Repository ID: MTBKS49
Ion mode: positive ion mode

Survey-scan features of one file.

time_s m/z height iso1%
167 138.979 1.1e2 -
167 536.024 8.2e1 -
167 220.081 4.4e1 -
167 380.845 3.7e1 -
168 238.090 4.3e1 -
170 320.135 4.9e1 -
170 383.839 3.8e1 -
170 384.837 3.7e1 -
171 314.180 1.1e2 -
171 346.067 7.2e1 -
171 354.071 5.4e1 -
171 125.965 5.2e1 -
171 135.101 1.4e2 -
171 351.074 9.0e1 27
171 303.161 4.4e1 -
171 399.076 3.9e1 -
172 193.018 6.4e1 -
172 133.975 4.9e1 -
172 160.977 3.6e1 -
173 186.955 8.5e1 -
173 111.018 4.7e1 -
174 125.964 6.3e1 -
174 386.844 3.9e1 -
175 114.957 5.6e1 -
175 159.971 5.3e1 -
175 130.064 3.7e1 -
175 157.976 9.7e1 -
175 284.992 6.6e1 -
175 244.976 6.0e1 -
175 213.035 3.4e1 -
176 382.844 4.1e1 -
177 140.953 8.5e1 -
177 142.988 5.9e1 -
177 382.836 4.2e1 -
177 380.835 3.5e1 -
177 177.056 3.8e1 -
179 154.967 7.9e1 -
179 297.079 4.0e1 -
180 154.969 6.6e1 -
182 462.102 3.9e1 -
182 470.972 6.1e1 -
182 326.092 4.4e1 -
182 622.868 3.6e1 -
183 392.143 1.0e2 -
183 474.970 7.5e1 -
183 536.126 6.4e1 -
183 792.903 5.1e1 -
183 483.970 5.0e1 -
183 103.059 4.5e1 -
183 623.878 4.2e1 -
183 714.936 4.1e1 -
183 712.935 3.8e1 -
183 577.066 3.7e1 -
183 398.024 1.4e2 -
183 132.047 8.3e1 -
183 516.981 6.7e1 -
183 325.090 6.0e1 -
183 316.944 6.0e1 -
183 145.049 5.1e1 -
183 114.037 4.4e1 -
183 794.904 4.4e1 -
183 236.947 4.1e1 -
183 690.009 3.9e1 -
183 315.925 3.9e1 -
184 451.971 5.0e1 -
184 103.057 4.2e1 -
184 146.063 3.7e1 -
184 493.973 7.5e1 -
184 186.952 5.3e1 -
184 800.128 3.9e1 -
184 445.985 3.4e1 -
185 347.131 5.7e1 -
185 495.970 4.5e1 -
185 381.067 1.4e2 -
185 191.032 7.2e1 -
187 427.045 6.6e1 -
187 380.839 3.8e1 -
188 388.999 1.3e2 -
188 384.021 1.3e2 -
188 154.026 1.1e2 -
188 339.985 1.0e2 23
188 139.988 9.5e1 -
188 390.995 6.2e1 -
188 423.031 5.0e1 -
188 155.034 5.2e1 -
189 191.033 1.1e2 -
189 185.974 6.1e1 -
189 297.082 4.3e1 -
190 177.057 4.7e1 -
190 133.977 4.3e1 -
190 140.994 1.1e2 -
191 307.169 7.8e1 -
191 130.967 4.7e1 -
192 333.140 6.3e1 -
192 133.975 5.1e1 -
192 177.055 4.4e1 -
195 119.959 3.5e1 -
196 147.938 5.8e1 -
196 100.960 4.6e1 -
196 339.059 8.9e1 -
